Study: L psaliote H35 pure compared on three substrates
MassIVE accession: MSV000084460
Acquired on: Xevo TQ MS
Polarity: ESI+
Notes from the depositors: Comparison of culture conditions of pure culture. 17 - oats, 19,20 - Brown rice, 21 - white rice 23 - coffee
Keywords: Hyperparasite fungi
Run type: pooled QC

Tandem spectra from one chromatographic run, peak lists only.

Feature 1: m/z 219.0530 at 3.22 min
#peak_mz;int
141.012;209
159.081;460
176.083;170
177.091;1000
178.091;273
180.062;151
192.104;185
201.047;180
201.062;144
202.053;239
202.086;181
203.081;139
204.060;139
204.075;243

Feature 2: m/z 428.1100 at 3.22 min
#peak_mz;int
109.066;431
124.037;261
203.069;485
205.050;448
270.075;567
288.120;465
360.215;308
365.154;416
381.149;324
409.136;1000
410.145;451
411.160;345
412.131;374
412.172;248

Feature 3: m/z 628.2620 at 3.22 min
#peak_mz;int
154.087;130
160.134;145
180.064;102
311.137;274
329.150;161
373.190;356
431.220;104
472.252;398
479.184;152
514.217;126
578.244;178
596.260;1000
597.261;426
598.258;114

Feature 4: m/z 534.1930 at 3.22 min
#peak_mz;int
85.067;438
109.066;493
113.060;607
135.045;812
154.088;555
155.071;418
180.066;474
262.110;1000
288.121;482
516.160;464
517.181;418
517.220;861
517.262;425
518.205;855

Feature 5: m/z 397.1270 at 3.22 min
#peak_mz;int
250.098;452
337.041;588
339.130;451
351.144;457
369.096;556
378.131;451
378.156;604
378.197;476
379.085;1000
379.169;746
380.072;501
380.152;762
382.094;494
397.125;915

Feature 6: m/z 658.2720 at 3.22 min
#peak_mz;int
86.097;315
160.134;257
180.065;337
262.107;272
286.085;244
320.114;247
447.186;258
511.084;606
625.186;384
628.160;362
628.281;338
640.256;327
641.174;234
642.186;1000

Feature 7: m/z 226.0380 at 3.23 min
#peak_mz;int
169.067;296
184.077;561
185.086;326
187.078;515
198.089;302
200.072;291
200.107;556
201.099;404
208.024;285
208.098;1000
209.092;343
210.073;293
211.084;420
212.096;297

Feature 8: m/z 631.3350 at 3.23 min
#peak_mz;int
86.097;664
154.083;862
160.135;440
273.218;458
274.104;432
307.163;431
373.186;998
472.256;1000
482.171;389
502.100;512
600.171;516
614.204;774
615.232;626
631.333;607

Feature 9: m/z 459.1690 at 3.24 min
#peak_mz;int
257.128;234
258.135;322
273.123;1000
274.127;228
275.137;238
341.112;142
359.124;983
360.127;248
361.136;123
396.191;301
422.171;379
423.174;125
440.181;339
441.184;117

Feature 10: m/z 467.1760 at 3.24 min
#peak_mz;int
135.044;379
144.067;479
193.047;411
210.150;1000
214.108;907
294.093;488
306.133;384
354.120;374
355.150;459
363.156;446
407.178;665
435.174;913
451.202;554
452.173;440

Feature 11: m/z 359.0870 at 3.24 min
#peak_mz;int
247.059;504
248.110;312
260.186;348
273.123;753
278.994;294
285.124;609
318.052;278
331.128;1000
332.144;348
341.110;684
342.105;387
343.124;312
344.167;321
346.225;347

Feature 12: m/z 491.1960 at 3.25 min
#peak_mz;int
258.038;108
287.138;103
299.142;97
305.148;139
309.122;178
327.137;151
353.112;463
354.116;143
371.124;856
372.125;262
377.134;1000
378.136;199
472.210;288
473.213;121

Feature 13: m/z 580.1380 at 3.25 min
#peak_mz;int
135.041;162
140.070;204
166.048;155
327.087;156
450.080;433
468.087;238
481.080;146
562.136;170
562.182;150
563.161;1000
563.192;182
564.162;573
564.201;164
565.187;300

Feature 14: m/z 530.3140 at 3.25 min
#peak_mz;int
86.097;696
135.043;801
154.085;644
180.064;590
188.072;589
288.126;1000
417.133;645
418.147;620
480.180;612
488.108;559
498.232;754
512.190;750
514.179;892
515.206;547

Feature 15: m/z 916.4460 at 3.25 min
#peak_mz;int
86.096;322
154.085;292
160.133;1000
168.134;368
273.211;424
273.229;311
306.137;296
340.151;326
463.147;293
563.123;367
697.253;664
705.229;420
787.216;310
897.306;302

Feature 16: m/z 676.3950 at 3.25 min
#peak_mz;int
195.114;152
210.127;278
262.109;142
382.193;190
520.128;135
547.219;123
548.112;466
564.239;188
576.123;169
577.138;162
633.210;244
660.246;174
661.208;1000
661.256;168

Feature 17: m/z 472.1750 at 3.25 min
#peak_mz;int
135.042;393
193.086;364
263.996;557
287.141;661
328.082;406
359.123;779
361.140;512
371.133;380
430.060;819
441.172;348
454.198;629
455.190;510
456.036;1000
457.190;403

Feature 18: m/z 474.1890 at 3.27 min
#peak_mz;int
287.137;421
309.123;136
327.133;255
333.143;128
339.095;138
353.111;290
361.139;1000
362.141;209
371.125;246
377.132;268
412.221;139
438.201;209
456.213;413
458.192;158

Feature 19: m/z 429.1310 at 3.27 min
#peak_mz;int
109.065;288
150.056;309
166.048;286
203.069;1000
205.048;582
221.081;283
245.081;351
263.090;607
288.123;523
331.080;632
386.156;319
411.157;425
412.143;368
414.248;313

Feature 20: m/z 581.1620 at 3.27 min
#peak_mz;int
154.084;60
320.159;81
366.105;75
450.081;379
451.082;67
452.094;89
468.096;144
513.182;60
545.145;62
546.162;69
563.164;1000
563.217;64
564.170;366
565.168;151

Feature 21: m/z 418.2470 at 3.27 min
#peak_mz;int
294.241;195
312.252;177
322.237;70
336.254;107
340.249;123
354.263;78
358.257;138
372.275;66
378.154;114
382.258;215
399.153;73
400.268;1000
401.275;226
402.123;73

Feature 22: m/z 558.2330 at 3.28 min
#peak_mz;int
86.098;365
180.066;358
259.112;466
285.131;434
399.171;444
443.131;361
458.165;473
508.209;604
526.217;1000
540.134;431
540.210;369
541.180;450
541.224;365
542.228;534

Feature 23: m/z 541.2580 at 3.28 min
#peak_mz;int
368.134;293
396.073;627
482.088;164
491.241;165
509.247;542
510.243;176
523.265;150
524.164;196
524.194;183
525.201;343
525.257;217
526.195;189
526.227;160
541.263;1000

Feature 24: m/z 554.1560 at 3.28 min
#peak_mz;int
229.154;285
309.075;267
311.097;274
323.094;343
341.107;345
351.086;1000
352.098;261
369.095;951
379.081;467
397.089;749
398.094;294
437.084;259
441.126;732
536.162;457

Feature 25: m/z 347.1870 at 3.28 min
#peak_mz;int
263.999;1000
267.107;539
328.078;399
328.115;339
328.146;404
330.087;328
330.146;319
331.038;462
331.072;356
331.100;456
331.145;534
332.093;363
332.117;394
333.077;359

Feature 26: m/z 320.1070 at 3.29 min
#peak_mz;int
95.050;51
120.080;214
180.100;68
214.123;319
215.125;50
224.104;47
242.118;239
260.129;83
274.145;1000
275.146;187
276.150;45
302.139;132
303.136;44
304.117;49

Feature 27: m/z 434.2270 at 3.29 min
#peak_mz;int
264.086;978
322.096;255
323.094;206
352.251;240
370.263;260
376.158;229
388.271;437
398.257;207
399.150;271
416.263;1000
417.170;653
417.264;215
418.158;268
434.224;491

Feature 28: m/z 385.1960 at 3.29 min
#peak_mz;int
180.139;157
190.123;212
208.133;1000
209.138;124
226.143;146
273.124;195
303.206;210
321.216;112
339.227;410
340.230;113
349.213;641
350.216;162
367.223;617
368.224;134

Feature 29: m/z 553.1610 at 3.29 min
#peak_mz;int
294.074;595
296.092;430
326.102;390
351.085;267
354.097;1000
355.099;273
369.094;269
382.089;711
384.105;327
397.090;260
435.091;366
440.098;693
491.148;297
507.172;255

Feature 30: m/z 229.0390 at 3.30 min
#peak_mz;int
94.041;94
138.055;1000
183.085;195
184.077;155
186.091;214
187.089;115
188.060;154
188.075;124
189.072;108
199.063;189
200.072;136
211.076;297
214.065;159
214.084;198

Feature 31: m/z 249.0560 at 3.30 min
#peak_mz;int
190.137;408
205.132;542
206.048;498
206.084;941
220.067;498
221.065;361
222.089;410
231.025;649
231.070;750
232.096;793
233.093;843
234.108;1000
235.030;535
249.056;907

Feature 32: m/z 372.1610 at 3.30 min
#peak_mz;int
309.121;588
312.172;767
314.105;624
326.230;804
330.082;627
330.188;904
344.163;625
353.107;1000
354.117;922
354.139;964
355.125;638
355.171;819
356.148;664
357.103;644

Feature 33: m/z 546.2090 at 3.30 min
#peak_mz;int
135.046;141
317.138;122
343.119;139
414.129;120
435.071;237
514.209;1000
515.185;204
515.216;239
516.181;134
528.190;135
529.202;152
530.175;140
530.218;137
531.228;129

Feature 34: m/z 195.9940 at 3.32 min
#peak_mz;int
138.066;83
152.016;60
180.064;66
181.019;1000
182.022;111
183.017;59

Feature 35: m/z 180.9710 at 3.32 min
#peak_mz;int
124.024;21
136.020;39
140.050;43
152.017;1000
153.021;125
154.013;53
166.050;20

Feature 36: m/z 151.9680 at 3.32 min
#peak_mz;int
97.009;298
125.007;1000
134.008;326
139.064;306

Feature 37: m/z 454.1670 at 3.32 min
#peak_mz;int
135.044;377
257.126;848
258.137;443
275.138;706
287.139;1000
288.141;251
341.109;524
343.132;378
410.206;663
436.172;264
436.195;716
437.177;328
438.195;529
439.197;359

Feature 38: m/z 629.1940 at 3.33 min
#peak_mz;int
311.138;326
329.148;436
431.217;115
439.186;113
479.178;134
497.191;236
514.219;109
592.264;229
593.266;101
597.209;99
610.277;1000
611.278;485
612.280;132
629.201;167

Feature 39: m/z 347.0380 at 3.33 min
#peak_mz;int
225.158;85
239.181;94
263.995;260
285.185;197
286.106;102
286.191;97
306.136;91
328.118;133
328.227;1000
329.096;105
329.145;104
329.226;331
330.133;107
331.141;89

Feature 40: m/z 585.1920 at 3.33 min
#peak_mz;int
294.078;52
296.090;111
326.102;57
354.096;296
355.099;68
382.091;266
384.107;55
440.100;55
491.153;84
535.175;78
553.181;1000
554.183;384
555.191;110
567.155;57

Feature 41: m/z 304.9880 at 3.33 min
#peak_mz;int
120.083;1000
135.045;816
194.084;328
194.117;688
223.999;409
265.027;364
278.120;341
279.105;356
286.109;504
287.133;544
288.116;815
289.150;410
290.136;759
292.070;355

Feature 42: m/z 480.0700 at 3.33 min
#peak_mz;int
120.081;307
230.082;304
258.077;1000
340.083;392
422.118;491
440.241;263
452.099;846
462.131;285
462.156;489
462.199;368
463.146;301
463.201;362
464.162;489
465.161;292

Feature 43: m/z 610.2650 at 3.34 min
#peak_mz;int
311.140;806
329.151;1000
330.152;288
425.049;248
431.219;278
435.191;207
439.186;358
479.185;446
481.074;279
497.191;537
498.193;215
499.086;470
592.263;347
594.168;257

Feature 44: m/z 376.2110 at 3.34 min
#peak_mz;int
273.124;54
285.124;58
288.066;38
331.128;136
334.109;55
341.109;52
347.107;43
351.109;56
352.115;93
359.123;1000
360.125;214
361.136;304
361.180;68
362.139;61

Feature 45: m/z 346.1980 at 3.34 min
#peak_mz;int
222.112;171
261.075;148
263.995;542
303.050;1000
304.052;261
305.020;252
305.225;317
327.086;141
328.080;140
328.121;197
328.227;436
329.066;124
329.224;118
331.124;123

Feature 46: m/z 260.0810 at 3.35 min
#peak_mz;int
107.048;352
120.081;224
154.088;917
180.066;1000
188.145;293
218.114;231
232.130;336
233.165;248
235.058;266
241.050;382
242.081;210
243.095;231
244.115;505
245.094;233

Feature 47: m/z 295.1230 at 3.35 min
#peak_mz;int
184.132;27
254.085;30
255.109;23
256.088;23
267.097;30
269.081;39
277.091;30
277.165;28
278.120;35
278.172;32
279.069;44
279.105;27
282.053;1000
283.056;160

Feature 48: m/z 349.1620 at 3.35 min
#peak_mz;int
222.110;272
266.000;237
305.223;1000
323.091;215
324.119;218
332.136;318
333.085;262
334.110;257
334.154;231
335.100;212

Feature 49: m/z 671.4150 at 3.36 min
#peak_mz;int
135.042;459
136.080;395
140.069;405
154.085;428
169.132;396
248.093;445
263.137;978
394.110;388
529.213;727
640.269;1000
653.202;875
653.242;544
654.241;463
655.309;544

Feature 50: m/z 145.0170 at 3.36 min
#peak_mz;int
91.052;383
103.051;179
107.052;202
115.051;430
117.037;209
117.071;1000
118.066;442
119.046;184
119.077;332
127.055;657
128.054;808
129.036;202
131.073;196
143.073;212

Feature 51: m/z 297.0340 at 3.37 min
#peak_mz;int
253.132;266
254.082;161
268.095;145
269.083;241
270.086;139
270.107;151
278.108;127
280.093;301
281.079;169
281.096;168
281.128;392
282.053;1000
282.112;130
283.053;203

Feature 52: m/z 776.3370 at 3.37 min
#peak_mz;int
109.065;370
135.046;122
154.085;255
180.066;218
262.106;551
274.112;117
288.123;1000
289.126;226
306.134;188
324.145;148
454.181;69
742.208;74
758.316;74
760.258;74

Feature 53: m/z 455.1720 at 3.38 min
#peak_mz;int
101.060;578
135.043;679
248.091;605
273.125;839
287.138;985
327.136;481
341.117;421
359.122;565
422.171;392
437.163;395
438.198;496
440.134;1000
440.265;590
455.178;872

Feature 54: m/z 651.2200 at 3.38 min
#peak_mz;int
288.123;63
328.228;109
330.100;52
376.220;72
538.095;68
615.193;51
622.166;53
633.205;101
634.166;83
634.217;104
635.243;90
636.185;81
636.246;72
651.219;1000

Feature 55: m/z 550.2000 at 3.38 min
#peak_mz;int
109.066;525
135.045;741
262.109;571
374.120;502
434.084;690
436.167;587
437.081;546
517.185;545
532.189;1000
533.190;567
533.233;650
534.149;854
534.215;640
535.228;562

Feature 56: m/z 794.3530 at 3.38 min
#peak_mz;int
109.064;273
135.044;236
154.087;302
248.089;113
262.108;369
274.109;347
288.123;1000
289.124;245
292.113;194
306.133;251
324.146;158
453.195;104
779.243;100
794.346;195

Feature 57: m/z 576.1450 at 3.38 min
#peak_mz;int
166.050;249
379.083;308
395.073;288
461.158;1000
462.159;400
514.183;265
515.194;249
557.249;274
558.209;260
558.242;248
559.181;319
559.254;418
561.185;264
576.145;483

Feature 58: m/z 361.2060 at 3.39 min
#peak_mz;int
257.197;205
261.196;516
278.246;255
287.211;495
290.165;256
296.260;383
319.051;430
320.055;251
330.131;370
342.263;259
343.239;1000
345.142;259
346.137;274
346.218;243

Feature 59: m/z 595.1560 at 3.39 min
#peak_mz;int
154.086;166
241.049;317
257.044;102
259.061;97
354.130;172
379.079;88
407.041;111
453.079;108
463.065;219
464.073;81
481.075;1000
482.081;386
576.150;107
580.184;84

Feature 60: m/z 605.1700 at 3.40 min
#peak_mz;int
109.061;183
365.151;141
492.090;719
493.098;167
494.096;184
559.172;239
574.217;156
587.165;1000
587.292;246
588.173;380
588.225;156
589.174;201
590.185;142
605.179;929

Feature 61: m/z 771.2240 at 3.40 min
#peak_mz;int
109.065;516
140.072;507
166.051;683
248.092;744
274.106;732
461.090;307
522.195;332
561.139;576
562.142;335
587.118;407
589.140;1000
615.122;325
726.171;578
754.187;299

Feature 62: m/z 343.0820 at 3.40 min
#peak_mz;int
216.101;397
281.080;58
282.076;72
283.099;96
298.079;67
299.091;287
300.089;149
301.107;78
325.108;1000
326.108;302
327.087;179
327.122;89
328.156;58
343.080;112

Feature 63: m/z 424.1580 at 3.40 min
#peak_mz;int
203.068;467
205.050;339
325.107;698
326.114;270
341.097;267
392.167;1000
406.153;608
406.199;308
407.038;652
407.088;299
407.171;286
408.108;791
408.151;324
408.179;334

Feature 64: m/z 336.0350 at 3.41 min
#peak_mz;int
215.057;877
255.067;355
275.092;513
276.159;561
278.171;1000
293.124;374
297.073;582
307.100;435
317.135;314
320.093;373
320.120;506
320.142;348
321.069;313
321.105;476

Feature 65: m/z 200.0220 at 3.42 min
#peak_mz;int
172.076;1000
182.060;186

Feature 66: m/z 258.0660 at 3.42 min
#peak_mz;int
140.073;205
152.070;157
154.088;139
190.085;173
215.107;301
216.101;313
229.086;191
230.114;192
232.128;146
241.051;1000
241.087;179
242.055;202
243.098;134
243.112;179

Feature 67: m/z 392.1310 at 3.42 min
#peak_mz;int
247.058;154
250.105;92
324.064;99
326.068;69
332.149;98
351.088;59
360.142;1000
361.141;227
362.143;68
367.079;286
374.147;132
376.114;114
376.175;59
377.146;62

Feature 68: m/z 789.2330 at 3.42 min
#peak_mz;int
109.064;582
166.050;650
248.092;1000
262.107;442
288.116;521
306.127;443
397.090;673
563.138;504
589.146;746
615.113;468
727.172;475
754.181;519
771.210;549
772.187;716

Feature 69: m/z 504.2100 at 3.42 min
#peak_mz;int
86.097;334
200.128;342
226.140;249
233.166;276
315.128;252
325.118;434
331.129;374
343.124;228
359.127;344
472.205;758
473.206;300
486.233;244
489.162;249
504.203;1000

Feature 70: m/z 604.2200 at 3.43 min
#peak_mz;int
374.113;524
374.128;796
375.128;339
492.098;570
502.114;460
572.214;717
573.226;381
585.190;454
586.189;350
587.161;1000
587.265;449
587.303;515
588.159;526
588.195;365

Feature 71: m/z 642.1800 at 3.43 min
#peak_mz;int
140.072;146
311.139;147
336.088;140
394.089;156
422.087;974
423.092;310
424.101;225
579.160;1000
580.164;328
592.266;146
610.273;535
611.187;749
611.280;159
612.189;211

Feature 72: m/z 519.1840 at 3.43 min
#peak_mz;int
135.046;613
288.123;343
347.116;416
392.010;398
407.044;441
475.199;328
476.171;335
488.199;329
500.189;495
501.180;691
502.136;544
502.182;1000
502.238;419
503.231;331

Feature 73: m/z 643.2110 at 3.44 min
#peak_mz;int
140.071;84
311.137;109
365.086;100
422.087;391
424.102;109
497.198;83
579.164;407
580.162;187
592.258;86
610.277;362
611.192;267
611.262;95
611.282;164
643.215;1000

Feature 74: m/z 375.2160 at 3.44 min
#peak_mz;int
243.090;43
296.258;48
321.222;40
339.225;36
342.263;64
344.150;95
357.242;1000
358.244;253
359.115;59
359.135;63
359.162;55
359.248;64
360.274;54
361.131;120

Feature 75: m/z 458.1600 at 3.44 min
#peak_mz;int
250.108;436
273.118;489
273.130;332
278.082;313
294.076;402
322.072;471
336.087;536
346.092;298
354.096;665
359.124;893
396.110;700
422.172;412
428.133;1000
440.178;547

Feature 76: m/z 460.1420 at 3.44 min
#peak_mz;int
250.109;481
278.079;488
294.072;500
322.070;556
326.100;408
336.087;560
346.094;266
354.097;741
355.097;240
364.071;241
396.108;874
428.132;1000
444.173;235
460.143;861

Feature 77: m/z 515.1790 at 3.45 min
#peak_mz;int
135.045;700
154.086;319
288.124;356
351.086;291
417.060;910
418.065;355
481.080;413
496.172;358
497.198;414
498.122;457
498.181;657
499.086;503
499.209;335
515.173;1000

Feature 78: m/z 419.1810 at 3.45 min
#peak_mz;int
180.138;200
190.121;214
208.134;1000
209.136;129
226.144;189
337.190;181
355.200;111
373.212;520
374.212;203
383.194;764
384.199;151
401.207;785
402.210;210
403.210;170

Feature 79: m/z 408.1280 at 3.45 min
#peak_mz;int
257.124;523
258.133;877
275.134;653
275.147;600
295.166;675
364.125;454
366.149;497
376.129;374
390.148;1000
391.119;410
392.124;464
392.154;496
393.147;420
393.182;524

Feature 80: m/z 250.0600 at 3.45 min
#peak_mz;int
119.049;40
181.088;37
188.073;36
191.073;65
193.108;39
195.082;35
205.082;29
206.098;30
207.121;37
223.075;43
232.096;1000
233.098;94
235.022;62
235.069;30

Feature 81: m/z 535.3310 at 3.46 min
#peak_mz;int
135.044;170
263.175;1000
264.181;145
291.173;198
351.084;238
422.267;581
425.060;120
437.094;224
503.165;134
517.165;191
517.200;130
518.248;149
519.162;125
520.150;171

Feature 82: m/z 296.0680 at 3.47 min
#peak_mz;int
196.096;46
251.108;46
253.083;88
255.060;45
267.094;43
269.076;71
269.114;46
277.190;44
278.102;1000
278.248;48
279.106;280
280.102;49
281.117;56
282.048;68

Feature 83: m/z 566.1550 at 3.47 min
#peak_mz;int
324.063;173
351.086;164
367.082;787
368.086;180
395.078;266
434.088;1000
435.084;216
436.099;171
451.111;366
504.170;162
522.178;413
523.171;218
549.181;347
550.167;244

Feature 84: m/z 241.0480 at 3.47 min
#peak_mz;int
169.061;428
185.095;416
198.088;478
199.108;716
203.069;777
213.106;550
214.089;499
215.070;914
215.102;592
216.082;514
216.104;1000
223.086;747
230.106;893
241.047;906

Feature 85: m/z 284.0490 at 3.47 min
#peak_mz;int
239.180;351
241.077;728
241.098;509
242.119;519
245.130;924
255.106;423
256.097;570
265.086;450
267.063;440
267.077;778
268.099;1000
269.067;624
269.085;394
269.168;402

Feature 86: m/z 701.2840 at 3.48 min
#peak_mz;int
180.065;492
262.107;942
288.127;454
472.165;475
540.108;778
583.159;638
588.183;486
653.188;484
671.206;642
682.225;578
684.203;442
684.264;437
685.235;1000
686.239;913

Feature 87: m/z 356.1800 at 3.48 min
#peak_mz;int
155.071;426
168.103;339
257.128;250
273.124;1000
296.183;329
296.260;245
298.075;247
314.113;233
326.099;537
328.116;419
331.130;845
338.135;480
340.115;618
341.109;956

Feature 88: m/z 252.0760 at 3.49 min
#peak_mz;int
234.113;1000
235.023;26
235.116;133
236.116;22

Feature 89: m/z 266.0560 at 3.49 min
#peak_mz;int
140.035;39
179.072;27
197.080;21
207.028;23
223.081;22
224.163;51
248.092;1000
249.075;110
249.095;155
250.075;23
250.100;33
266.059;38

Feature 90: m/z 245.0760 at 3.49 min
#peak_mz;int
135.091;773
200.162;458
202.085;689
203.071;1000
205.098;412
207.030;351
215.077;504
216.103;488
229.092;636
230.051;344
230.093;432
230.104;838
230.120;632
231.088;713

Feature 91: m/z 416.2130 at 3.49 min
#peak_mz;int
208.131;447
356.111;300
357.218;195
373.215;197
375.102;1000
376.180;374
387.132;214
398.122;204
398.156;391
398.234;278
399.164;278
400.133;323
400.165;307
401.160;305
